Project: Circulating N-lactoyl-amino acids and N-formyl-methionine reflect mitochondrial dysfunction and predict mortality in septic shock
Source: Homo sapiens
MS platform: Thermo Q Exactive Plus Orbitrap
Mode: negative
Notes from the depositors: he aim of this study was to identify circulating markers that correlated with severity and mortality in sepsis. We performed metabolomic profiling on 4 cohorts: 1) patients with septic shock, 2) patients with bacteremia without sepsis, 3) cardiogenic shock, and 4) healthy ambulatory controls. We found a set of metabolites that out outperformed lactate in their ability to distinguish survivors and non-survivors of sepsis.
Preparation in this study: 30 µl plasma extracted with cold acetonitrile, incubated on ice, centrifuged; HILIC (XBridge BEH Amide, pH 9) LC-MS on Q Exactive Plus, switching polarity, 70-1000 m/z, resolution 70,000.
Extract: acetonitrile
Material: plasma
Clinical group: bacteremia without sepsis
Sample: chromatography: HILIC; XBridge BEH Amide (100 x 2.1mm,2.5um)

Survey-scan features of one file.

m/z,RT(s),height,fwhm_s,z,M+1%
136.052,310,5.8e6,9,-,-
228.082,310,5.5e6,10,-,-
95.014,310,5.0e6,9,1,6
197.082,310,3.1e6,5,-,-
163.061,310,2.9e6,8,1,8
371.160,310,2.2e6,12,-,-
102.028,310,2.0e6,12,1,15
173.057,310,1.9e6,16,-,-
73.030,310,1.6e6,14,-,-
97.030,310,1.3e6,12,-,-
135.024,310,1.2e6,8,-,-
99.009,310,1.1e6,12,-,-
179.056,311,2.0e8,12,1,7
185.076,311,9.4e7,12,-,-
113.024,311,6.6e7,12,1,6
161.045,311,4.7e7,12,1,7
92.035,311,4.7e7,10,-,-
118.041,311,3.1e7,12,-,-
143.035,311,3.1e7,12,1,6
239.077,311,2.8e7,12,1,9
74.024,311,2.6e7,8,-,-
167.066,311,2.1e7,12,-,-
105.038,311,2.1e7,9,-,-
123.048,311,1.8e7,12,-,-
149.055,311,1.5e7,8,-,-
245.097,311,1.4e7,12,1,2
87.009,311,1.2e7,12,1,3
85.030,311,8.8e6,10,1,5
184.073,311,6.3e6,12,-,-
72.993,311,3.6e6,13,-,-
154.062,311,3.4e6,12,-,-
125.024,311,3.2e6,9,1,10
100.031,311,2.4e6,6,-,-
83.014,311,2.3e6,12,-,-
319.663,311,2.0e6,6,2,33
117.038,311,1.8e6,12,-,-
75.000,311,1.6e6,12,-,-
166.062,311,1.4e6,12,-,-
135.025,311,1.3e6,7,-,-
187.080,311,1.2e6,12,-,-
227.087,311,1.2e6,12,-,-
117.019,311,1.2e6,10,-,-
183.069,311,1.1e6,12,-,-
89.025,312,9.3e7,12,1,4
71.014,312,3.5e7,6,1,5
245.078,312,1.4e7,6,1,11
409.695,312,3.0e6,6,2,34
221.066,312,2.8e6,10,1,10
425.141,312,2.1e6,5,1,16
439.161,312,2.0e6,5,1,26
324.072,312,1.7e6,5,1,16
412.705,312,1.1e6,6,2,41
135.030,313,1.9e8,9,1,5
367.105,313,8.6e6,17,1,13
373.125,313,7.3e6,16,1,8
315.093,313,3.0e6,9,1,12
366.108,313,2.3e6,16,-,-
372.130,313,1.7e6,16,-,-
379.145,313,1.6e6,16,-,-
321.113,313,1.5e6,9,-,-
102.056,314,1.7e6,6,-,-
311.666,315,9.2e6,5,2,35
401.697,315,7.6e6,5,2,43
319.067,315,3.4e6,5,1,13
404.707,315,3.0e6,5,2,44
491.729,315,2.8e6,5,2,49
494.739,315,2.6e6,5,2,42
624.339,317,5.3e6,5,1,37
278.124,317,2.3e6,5,1,10
145.014,317,1.7e6,6,-,-
347.084,317,1.7e6,7,1,14
116.928,317,1.5e6,14,-,-
249.024,317,1.4e6,6,-,-
167.021,318,2.5e8,7,1,5
335.050,318,9.9e7,5,1,10
182.032,318,2.6e7,7,1,5
357.031,318,4.7e6,6,-,-
166.013,318,4.4e6,4,-,-
168.018,318,3.6e6,7,1,4
165.005,318,3.6e6,5,-,-
139.026,318,3.0e6,7,-,-
183.016,318,2.7e6,6,-,-
245.043,318,1.2e6,5,-,-
315.042,319,4.4e6,6,1,12
303.058,319,2.6e6,6,-,-
209.067,319,1.5e6,5,-,-
165.040,320,1.1e7,5,1,6
323.079,320,2.6e6,6,-,-
144.030,320,2.3e6,6,-,-
329.099,320,1.1e6,5,-,-
149.045,321,1.5e7,5,1,5
373.125,321,3.1e6,5,-,-
329.109,321,1.9e6,4,1,13
89.025,323,8.3e6,8,-,-
181.072,325,1.3e6,5,-,-
337.054,325,1.1e6,6,1,13
142.975,327,2.6e6,8,1,6
156.996,327,2.3e6,13,-,-
137.996,327,1.6e6,17,-,-
352.945,328,3.9e7,8,1,9
